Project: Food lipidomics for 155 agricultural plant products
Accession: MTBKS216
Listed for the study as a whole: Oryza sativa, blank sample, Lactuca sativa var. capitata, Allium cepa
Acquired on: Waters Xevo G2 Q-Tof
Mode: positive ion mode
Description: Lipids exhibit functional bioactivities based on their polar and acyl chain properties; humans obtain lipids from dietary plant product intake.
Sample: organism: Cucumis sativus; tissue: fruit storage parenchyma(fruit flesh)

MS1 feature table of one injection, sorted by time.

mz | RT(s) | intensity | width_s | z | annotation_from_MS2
798.557 | 204 | 2.5e3 | 5 | - |
836.524 | 204 | 1.6e3 | 6 | - |
584.416 | 206 | 4.0e3 | 2 | - |
714.512 | 206 | 1.5e3 | 6 | - |
419.314 | 207 | 2.1e3 | 6 | 1 |
953.562 | 207 | 1.6e3 | 4 | 1 |
413.798 | 208 | 1.4e3 | 6 | 2 |
568.425 | 209 | 2.3e4 | 5 | 1 |
764.523 | 209 | 1.6e4 | 8 | - | C43H75NO8P+
827.595 | 209 | 1.4e3 | 6 | - |
724.490 | 210 | 7.8e4 | 7 | 1 | C40H71NO8P+
765.521 | 210 | 1.6e4 | 7 | 1 |
551.423 | 210 | 1.5e4 | 5 | 1 |
595.471 | 210 | 1.5e4 | 6 | 1 |
740.523 | 210 | 1.1e4 | 7 | 1 |
785.552 | 210 | 2.0e3 | 7 | - |
850.543 | 213 | 6.6e4 | 7 | - |
833.517 | 213 | 5.0e4 | 7 | - |
956.619 | 213 | 4.9e4 | 9 | - |
573.486 | 213 | 3.6e4 | 12 | 1 |
752.518 | 213 | 4.7e3 | 9 | 1 |
796.543 | 213 | 4.2e3 | 10 | 1 |
614.483 | 213 | 3.8e3 | 8 | - |
838.571 | 215 | 1.5e3 | 13 | - |
778.537 | 217 | 9.4e5 | 8 | 1 | C44H76NO8P [M+H]+
1556.072 | 217 | 2.3e4 | 6 | - |
762.527 | 218 | 3.4e4 | 12 | - | C40H77NO10P+
745.501 | 218 | 1.7e4 | 10 | - |
738.500 | 218 | 1.1e4 | 6 | - |
726.506 | 220 | 1.0e5 | 7 | 1 | C40H73NO8P+
766.537 | 220 | 3.8e4 | 10 | 1 |
1487.015 | 220 | 2.3e4 | 10 | 1 |
597.487 | 220 | 1.9e4 | 7 | 1 |
758.496 | 220 | 9.5e3 | 12 | 1 |
686.474 | 220 | 2.1e3 | 10 | - |
1475.000 | 220 | 1.5e3 | 8 | - |
852.560 | 223 | 4.6e4 | 9 | - | PI 34:2, C43H79O13P [M+NH4]+
709.481 | 223 | 1.6e4 | 7 | 1 |
568.425 | 223 | 5.0e3 | 9 | - |
1435.983 | 223 | 4.6e3 | 10 | - |
798.561 | 223 | 1.6e3 | 16 | - |
429.371 | 225 | 2.3e4 | 7 | 1 | C29H49O2+
754.538 | 225 | 1.8e4 | 11 | 1 |
792.562 | 227 | 5.3e5 | 6 | 1 |
714.551 | 227 | 2.9e5 | 6 | 1 |
613.482 | 227 | 6.0e4 | 6 | - |
552.498 | 227 | 2.0e4 | 6 | - |
335.257 | 227 | 4.9e3 | 9 | - |
780.405 | 227 | 4.4e3 | 13 | - |
780.554 | 229 | 1.1e6 | 8 | 1 | C44H78NO8P [M+H]+
738.507 | 229 | 1.8e5 | 6 | 1 | PE 36:5, C41H72NO8P [M+H]+
1465.035 | 229 | 6.3e4 | 6 | 1 |
742.539 | 229 | 4.9e4 | 8 | 1 |
764.542 | 229 | 1.5e4 | 6 | 1 |
1477.034 | 229 | 1.2e4 | 8 | - |
700.492 | 229 | 1.2e4 | 11 | - |
1476.015 | 229 | 8.0e3 | 18 | - |
1453.059 | 229 | 6.8e3 | 15 | - |
1514.053 | 229 | 5.8e3 | 13 | - |
427.378 | 229 | 4.7e3 | 13 | 1 |
838.591 | 229 | 2.6e3 | 17 | - |
1479.036 | 229 | 2.1e3 | 13 | - |
839.612 | 229 | 1.8e3 | 17 | - |
1481.037 | 229 | 1.4e3 | 15 | - |
702.507 | 231 | 1.2e5 | 8 | 1 | C38H73NO8P+
573.488 | 231 | 3.7e4 | 8 | 1 |
730.536 | 231 | 1.5e4 | 8 | 1 |
1491.044 | 231 | 1.1e4 | 10 | 1 |
686.486 | 231 | 1.0e4 | 10 | - |
784.561 | 231 | 9.1e3 | 10 | - |
712.495 | 231 | 5.3e3 | 10 | 1 |
1449.004 | 231 | 3.1e3 | 8 | - |
690.502 | 231 | 3.1e3 | 10 | 1 |
1453.040 | 231 | 3.0e3 | 12 | - |
1413.003 | 231 | 2.3e3 | 6 | - |
1426.004 | 231 | 1.9e3 | 8 | - |
775.567 | 231 | 1.5e3 | 15 | - |
728.523 | 233 | 3.7e4 | 8 | 1 |
698.555 | 233 | 2.2e4 | 12 | - | C40H75NO8 [M+H]+
768.555 | 233 | 1.9e4 | 8 | 1 |
760.515 | 233 | 6.2e3 | 13 | 1 |
711.499 | 233 | 5.9e3 | 6 | - |
599.504 | 233 | 5.9e3 | 6 | - |
1442.039 | 235 | 7.8e3 | 9 | - |
958.652 | 235 | 6.1e3 | 10 | - |
806.567 | 235 | 5.1e3 | 9 | 1 |
756.554 | 237 | 1.5e6 | 11 | 1 | C42H78NO8P [M+H]+
1513.109 | 237 | 5.8e4 | 7 | - |
759.564 | 237 | 3.4e4 | 9 | - |
551.504 | 237 | 1.4e4 | 11 | 1 |
756.863 | 237 | 1.0e4 | 7 | - |
723.519 | 237 | 7.1e3 | 7 | - |
814.609 | 237 | 6.2e3 | 11 | 1 |
757.386 | 237 | 2.4e3 | 11 | - |
1437.026 | 237 | 1.8e3 | 7 | 1 |
714.507 | 240 | 5.5e5 | 11 | 1 | PE 34:3, C39H72NO8P [M+H]+
794.579 | 240 | 4.9e4 | 11 | 1 |
1470.063 | 240 | 4.6e4 | 9 | 1 |
1496.073 | 240 | 1.9e4 | 7 | - |
1539.125 | 240 | 1.4e4 | 7 | - |
1498.085 | 240 | 7.6e3 | 7 | 1 |
1564.135 | 240 | 3.5e3 | 7 | 1 |
574.487 | 240 | 2.9e3 | 9 | - |
1458.068 | 240 | 1.7e3 | 15 | - |
782.569 | 242 | 4.6e5 | 9 | 1 |
740.523 | 242 | 1.3e5 | 13 | 1 | PE 36:4, C41H74NO8P [M+H]+
704.522 | 242 | 1.2e5 | 9 | 1 | C38H75NO8P+
575.503 | 242 | 3.6e4 | 9 | 1 |
744.554 | 242 | 3.3e4 | 9 | 1 |
1443.052 | 242 | 2.8e4 | 9 | 1 |
687.497 | 242 | 2.5e4 | 9 | 1 |
1469.066 | 242 | 2.1e4 | 9 | - |
1401.003 | 242 | 1.3e4 | 11 | 1 |
1454.037 | 242 | 1.3e4 | 15 | 1 |
1427.017 | 242 | 6.4e3 | 15 | - |
1430.031 | 242 | 5.6e3 | 21 | 1 |
840.621 | 242 | 2.5e3 | 13 | 1 |
767.567 | 242 | 1.8e3 | 13 | - |
1524.096 | 242 | 1.8e3 | 7 | 1 |
934.648 | 244 | 1.0e5 | 6 | 1 |
322.268 | 246 | 1.7e3 | 13 | - |
770.571 | 248 | 3.2e4 | 9 | - |
808.584 | 248 | 2.6e4 | 9 | 1 |
690.507 | 248 | 2.6e3 | 11 | - |
713.517 | 248 | 1.5e3 | 14 | - |
1516.135 | 250 | 4.0e4 | 9 | - |
771.578 | 250 | 3.6e4 | 9 | 1 |
730.538 | 250 | 2.7e4 | 9 | 1 |
1519.144 | 250 | 6.6e3 | 7 | 1 |
601.521 | 250 | 5.2e3 | 9 | 1 |
1514.117 | 250 | 5.0e3 | 13 | - |
758.708 | 250 | 4.7e3 | 9 | - |
1473.078 | 250 | 4.4e3 | 9 | - |
1446.068 | 250 | 2.8e3 | 11 | - |
1541.136 | 250 | 2.7e3 | 9 | - |
680.522 | 250 | 2.5e3 | 9 | - |
759.399 | 250 | 2.4e3 | 10 | - |
758.568 | 253 | 1.4e6 | 10 | 1 | C42H80NO8P [M+H]+
716.521 | 253 | 5.7e5 | 9 | 1 |
1433.045 | 253 | 6.1e4 | 7 | 1 |
1474.089 | 253 | 4.8e4 | 7 | 1 |
960.661 | 253 | 2.8e4 | 7 | - |
796.592 | 253 | 1.6e4 | 7 | 1 |
816.622 | 253 | 8.7e3 | 16 | 1 |
1477.091 | 253 | 7.0e3 | 7 | - |
911.656 | 255 | 2.1e3 | 10 | - |
706.537 | 257 | 7.1e3 | 10 | 1 |
577.518 | 257 | 4.1e3 | 14 | 1 |
1447.070 | 257 | 1.8e3 | 23 | - |
936.663 | 258 | 3.5e4 | 6 | 1 |
746.568 | 258 | 4.4e3 | 10 | - |
397.384 | 258 | 1.8e3 | 8 | - |
748.578 | 258 | 1.8e3 | 8 | - |
630.509 | 260 | 8.9e4 | 8 | 1 | DG 36:6, C39H64O5 [M+NH4]+
613.482 | 260 | 8.2e3 | 10 | - |
784.584 | 262 | 2.8e5 | 11 | 1 |
742.537 | 262 | 4.6e4 | 9 | 1 | PE 36:3, C41H76NO8P [M+H]+
430.377 | 262 | 4.7e3 | 9 | - |
595.469 | 262 | 4.1e3 | 9 | - |
429.371 | 262 | 3.4e3 | 10 | - |
842.642 | 262 | 3.2e3 | 11 | - |
814.571 | 262 | 2.5e3 | 15 | - |
1542.138 | 262 | 2.1e3 | 14 | - |
715.530 | 262 | 1.9e3 | 12 | - |
1501.123 | 262 | 1.6e3 | 12 | 1 |
772.589 | 264 | 4.5e4 | 7 | 1 |
810.601 | 264 | 1.9e4 | 11 | 1 | PC 38:4, C46H84NO8P [M+H]+
732.553 | 264 | 1.2e4 | 9 | 1 |
1499.107 | 264 | 3.1e3 | 9 | - |
603.534 | 264 | 2.7e3 | 9 | - |
962.678 | 267 | 2.2e4 | 7 | 1 |
734.570 | 267 | 1.2e4 | 13 | 1 |
718.539 | 269 | 1.4e4 | 8 | - | PE 34:1, C39H76NO8P [M+H]+
720.549 | 269 | 1.5e3 | 15 | - |
907.524 | 271 | 5.3e4 | 7 | 1 |
761.588 | 271 | 2.3e4 | 13 | 1 |
906.514 | 271 | 2.8e3 | 8 | - |
734.585 | 274 | 2.0e3 | 6 | - |
632.525 | 275 | 9.4e4 | 6 | 1 | DG 36:5, C39H66O5 [M+NH4]+
798.607 | 275 | 1.4e4 | 6 | 1 |
615.499 | 275 | 8.6e3 | 10 | 1 |
674.567 | 275 | 7.7e3 | 6 | - |
673.557 | 275 | 3.7e3 | 8 | - |
660.558 | 275 | 3.7e3 | 8 | 1 |
646.544 | 275 | 3.3e3 | 8 | - |
594.514 | 275 | 3.2e3 | 6 | - |
803.568 | 275 | 2.6e3 | 8 | - |
744.555 | 277 | 3.5e4 | 7 | 1 |
673.547 | 277 | 2.1e3 | 13 | - |
675.582 | 277 | 1.8e3 | 10 | - |
786.600 | 279 | 1.9e5 | 10 | 1 | C44H85NO8P+
597.489 | 279 | 5.9e3 | 7 | 1 |
844.655 | 279 | 2.6e3 | 9 | 1 |
808.581 | 279 | 1.5e3 | 13 | 1 |
537.535 | 282 | 1.6e4 | 6 | - |
786.460 | 283 | 1.3e3 | 10 | - |
776.615 | 285 | 6.0e3 | 5 | 1 |
391.281 | 285 | 1.7e3 | 14 | - |
623.542 | 287 | 1.8e3 | 7 | 1 |
608.525 | 289 | 1.2e5 | 7 | 1 |
816.656 | 289 | 2.0e4 | 8 | 1 |
591.498 | 289 | 1.4e4 | 9 | 1 |
770.570 | 289 | 9.9e3 | 7 | 1 |
429.373 | 289 | 6.7e3 | 7 | 1 |
613.478 | 289 | 5.9e3 | 7 | 1 |
649.551 | 289 | 4.1e3 | 9 | - |
313.272 | 289 | 3.5e3 | 8 | - |
678.574 | 289 | 1.9e3 | 9 | - |
634.541 | 291 | 3.4e4 | 9 | 1 |
573.491 | 291 | 6.9e3 | 9 | 1 |
842.592 | 291 | 6.4e3 | 15 | 1 |
800.626 | 291 | 3.7e3 | 9 | 1 |
639.501 | 291 | 2.2e3 | 9 | - |
637.552 | 291 | 1.9e3 | 10 | 1 |
677.589 | 291 | 1.7e3 | 9 | - |
812.618 | 293 | 2.0e4 | 11 | 1 | PC 38:3, C46H86NO8P [M+H]+
990.717 | 293 | 2.4e3 | 7 | - |
662.570 | 293 | 2.1e3 | 9 | - |
762.602 | 293 | 1.9e3 | 12 | 1 |
599.508 | 296 | 1.7e3 | 8 | - |
700.644 | 298 | 1.6e3 | 5 | - |
789.619 | 299 | 3.5e3 | 13 | - |
799.655 | 299 | 1.6e3 | 5 | - |
790.629 | 300 | 1.8e3 | 7 | - |
998.725 | 300 | 1.3e3 | 7 | - |
759.569 | 301 | 3.5e3 | 14 | - |
1016.761 | 303 | 1.7e3 | 8 | - |
622.540 | 303 | 1.4e3 | 5 | - |
170.130 | 303 | 1.4e3 | 32 | - |
830.673 | 304 | 7.1e3 | 5 | 1 |
721.504 | 304 | 6.4e3 | 8 | - |
1016.728 | 304 | 6.0e3 | 6 | 1 |
1021.693 | 304 | 2.0e3 | 5 | 1 |
610.540 | 305 | 8.1e4 | 6 | 1 | C37H72NO5+
663.454 | 305 | 4.3e4 | 5 | 1 | C42H64O4P+
680.478 | 305 | 1.2e4 | 5 | 1 | C42H67NO4P+
772.586 | 305 | 9.0e3 | 6 | 1 |
652.587 | 305 | 8.9e3 | 8 | 1 |
722.520 | 305 | 8.1e3 | 6 | 1 |
313.273 | 305 | 7.0e3 | 5 | - |
721.510 | 305 | 6.7e3 | 7 | - |
337.273 | 305 | 4.0e3 | 6 | 1 |
593.518 | 305 | 3.7e3 | 6 | - |
909.537 | 305 | 3.6e3 | 6 | - |
708.512 | 305 | 2.4e3 | 6 | - |
680.582 | 305 | 1.9e3 | 9 | 1 |
750.515 | 305 | 1.6e3 | 7 | 1 |
615.496 | 306 | 5.5e3 | 7 | 1 |
638.570 | 306 | 4.8e3 | 8 | 1 |
844.605 | 306 | 4.3e3 | 12 | - |
624.556 | 306 | 3.2e3 | 8 | 1 |
651.573 | 306 | 2.4e3 | 8 | - |
908.529 | 306 | 2.1e3 | 10 | - |
908.536 | 308 | 1.9e3 | 9 | - |
850.660 | 309 | 4.0e3 | 8 | 1 |
565.566 | 309 | 1.7e4 | 5 | 1 |
575.501 | 309 | 1.1e4 | 7 | 1 |
845.609 | 309 | 2.5e3 | 13 | - |
623.618 | 309 | 2.0e3 | 5 | - |
624.630 | 309 | 1.9e3 | 5 | - |
816.629 | 309 | 1.4e3 | 18 | - |
856.604 | 311 | 1.9e3 | 18 | - |
814.629 | 311 | 1.0e4 | 13 | - | PC 38:2, C46H88NO8P [M+H]+
885.551 | 312 | 1.4e4 | 7 | 1 |
804.642 | 312 | 1.8e3 | 7 | - |
654.600 | 313 | 1.2e4 | 9 | 1 |
975.724 | 313 | 1.5e3 | 13 | - |
893.539 | 316 | 1.2e5 | 7 | 1 |
798.598 | 316 | 2.3e4 | 9 | 1 | PE 40:3, C45H84NO8P [M+H]+
892.534 | 316 | 1.2e4 | 10 | - |
871.573 | 316 | 7.1e3 | 11 | 1 |
951.596 | 316 | 2.7e3 | 8 | 1 |
1000.735 | 316 | 2.0e3 | 7 | - |
844.684 | 318 | 1.6e5 | 8 | 1 | C48H93NO10 [M+H]+
636.555 | 318 | 1.5e4 | 8 | 1 | C39H74NO5+
682.633 | 318 | 1.4e4 | 8 | 1 | C42H83NO5 [M+H]+
974.725 | 318 | 2.6e3 | 9 | - |
866.663 | 318 | 2.6e3 | 7 | - |
1018.742 | 320 | 1.1e4 | 5 | 1 |
586.537 | 320 | 6.2e3 | 8 | - |
313.274 | 320 | 1.4e3 | 9 | - |
852.671 | 322 | 6.7e4 | 7 | 1 |
870.624 | 322 | 8.5e3 | 24 | 1 |
857.620 | 323 | 2.0e3 | 11 | - |
657.620 | 323 | 1.7e3 | 3 | - |
886.564 | 323 | 1.5e3 | 5 | - |
551.503 | 324 | 5.4e3 | 7 | 1 |
552.432 | 324 | 2.0e3 | 9 | 1 |
612.558 | 324 | 2.8e3 | 5 | 1 |
841.635 | 325 | 1.5e3 | 5 | - |
840.649 | 327 | 4.6e3 | 8 | - |
784.594 | 327 | 1.4e3 | 9 | - |
826.677 | 327 | 4.1e4 | 5 | 1 |
668.619 | 327 | 8.6e3 | 6 | 1 |
638.607 | 327 | 4.7e3 | 5 | 1 |
848.668 | 327 | 3.3e3 | 5 | - |
809.660 | 327 | 3.0e3 | 7 | - |
664.625 | 327 | 2.0e3 | 4 | 1 |
810.686 | 327 | 1.4e3 | 4 | - |
808.667 | 328 | 7.5e3 | 7 | 1 |
993.769 | 328 | 2.5e3 | 6 | - |
814.633 | 329 | 1.1e4 | 11 | 1 |
976.738 | 329 | 5.0e3 | 6 | 1 |
756.555 | 329 | 2.8e3 | 35 | - |
840.661 | 330 | 6.2e3 | 5 | 1 |
974.736 | 330 | 2.4e3 | 12 | - |
797.617 | 330 | 1.4e3 | 7 | - |
685.605 | 331 | 2.0e3 | 11 | - |
1068.764 | 331 | 2.0e3 | 6 | 1 |
170.130 | 331 | 1.5e3 | 38 | - |
1002.767 | 331 | 1.5e3 | 8 | - |
880.682 | 331 | 1.3e3 | 8 | - |
852.670 | 332 | 3.2e4 | 6 | 1 |
1044.756 | 332 | 2.4e4 | 6 | 1 | C57H106NO15+
858.703 | 332 | 2.1e4 | 7 | 1 | C49H95NO10 [M+H]+
812.618 | 332 | 7.5e3 | 7 | - |
1049.714 | 332 | 5.2e3 | 6 | 1 |
855.665 | 332 | 2.2e3 | 7 | - |
696.648 | 332 | 1.4e3 | 6 | - |
800.616 | 334 | 2.5e4 | 7 | 1 |
638.572 | 334 | 1.3e4 | 6 | 1 | C39H76NO5+
894.546 | 336 | 2.5e3 | 7 | - |
866.689 | 337 | 9.8e3 | 6 | 1 |
810.683 | 337 | 3.4e3 | 6 | 1 |
859.648 | 338 | 3.4e3 | 8 | 1 |
872.638 | 339 | 6.6e3 | 12 | 1 |
593.597 | 339 | 5.2e3 | 5 | 1 |
670.635 | 339 | 2.9e3 | 7 | 1 |
640.610 | 339 | 2.5e3 | 10 | - |
639.580 | 339 | 2.1e3 | 2 | - |
860.636 | 339 | 2.0e3 | 7 | - |
854.687 | 339 | 1.5e5 | 6 | 1 | C53H92NO7+
896.733 | 339 | 1.5e3 | 7 | - |
405.260 | 339 | 1.4e3 | 5 | 1 |
682.634 | 341 | 2.2e5 | 6 | 1 | C42H83NO5 [M+H]+
1044.774 | 341 | 1.1e4 | 6 | 1 |
652.625 | 341 | 1.0e4 | 6 | 1 |
842.670 | 341 | 5.0e3 | 8 | - |
840.688 | 341 | 4.3e3 | 6 | - |
815.744 | 341 | 1.7e3 | 8 | 1 |
1364.266 | 343 | 6.7e3 | 5 | 1 |
915.568 | 343 | 5.2e3 | 8 | 1 |
741.701 | 343 | 4.1e3 | 6 | 1 |
704.616 | 343 | 2.3e3 | 8 | - |
1002.761 | 343 | 1.9e3 | 6 | - |
778.538 | 343 | 1.6e3 | 34 | - |
740.691 | 344 | 3.9e3 | 7 | - |
995.775 | 344 | 1.5e3 | 5 | - |
816.649 | 345 | 6.9e3 | 11 | 1 |
817.651 | 345 | 3.3e3 | 8 | - |
978.751 | 345 | 2.8e3 | 9 | - |
784.590 | 345 | 1.5e3 | 21 | - |
872.719 | 346 | 6.3e4 | 6 | 1 | C50H97NO10 [M+H]+
826.632 | 346 | 4.0e4 | 8 | 1 | PE 42:3, C47H88NO8P [M+H]+
710.665 | 346 | 3.8e3 | 7 | 1 |
843.675 | 346 | 3.6e3 | 13 | 1 |
664.582 | 346 | 2.4e3 | 8 | - |
1046.775 | 348 | 2.9e4 | 6 | 1 | C57H108NO15+
814.634 | 348 | 8.0e3 | 8 | 1 |
1051.729 | 348 | 6.4e3 | 6 | - |
887.570 | 349 | 2.8e3 | 6 | 1 |
870.607 | 349 | 2.5e3 | 6 | - |
869.557 | 349 | 1.5e3 | 9 | - |
684.651 | 353 | 3.9e4 | 6 | 1 | C42H86NO5+
830.690 | 353 | 3.2e4 | 6 | 1 | C51H88O7 [M+NH4]+
654.642 | 353 | 2.2e3 | 4 | - |
868.701 | 355 | 1.0e4 | 9 | 1 |
855.710 | 355 | 8.6e3 | 6 | - |
519.297 | 355 | 5.9e3 | 9 | - |
1002.768 | 355 | 2.7e3 | 8 | - |
518.300 | 355 | 2.1e3 | 6 | - |
856.706 | 357 | 9.6e4 | 8 | 1 | C53H94NO7+
666.641 | 357 | 6.3e4 | 6 | 1 | C42H84NO4+
696.651 | 357 | 2.9e4 | 5 | 1 |
1046.792 | 357 | 1.3e4 | 6 | 1 |
724.695 | 357 | 3.0e3 | 6 | 1 |
836.697 | 357 | 2.8e3 | 6 | - |
873.653 | 357 | 1.9e3 | 6 | - |
169.134 | 357 | 1.7e3 | 22 | - |
882.723 | 357 | 1.6e3 | 8 | - |
908.738 | 357 | 1.4e3 | 6 | - |
861.663 | 359 | 2.4e3 | 9 | 1 |
425.288 | 359 | 1.9e3 | 7 | - |
798.643 | 359 | 1.7e3 | 9 | 1 |
1072.795 | 361 | 9.5e3 | 6 | 1 |
840.652 | 361 | 5.5e3 | 9 | 1 |
868.682 | 361 | 3.6e3 | 6 | - |
818.686 | 361 | 3.1e3 | 6 | - |
818.713 | 361 | 1.5e3 | 10 | - |
828.650 | 362 | 4.6e4 | 7 | 1 | PE 42:2, C47H90NO8P [M+H]+
1077.760 | 362 | 2.8e3 | 7 | - |
1060.798 | 362 | 2.5e3 | 7 | - |
830.682 | 363 | 3.3e4 | 6 | 1 | C51H92NO7+
872.730 | 363 | 1.7e3 | 8 | 1 |
835.646 | 363 | 1.6e3 | 6 | - |
886.733 | 363 | 1.4e3 | 9 | - |
668.655 | 367 | 1.8e4 | 8 | 1 |
688.493 | 367 | 1.7e3 | 42 | 1 |
871.575 | 368 | 2.8e5 | 8 | 1 |
845.708 | 368 | 8.0e3 | 9 | 1 |
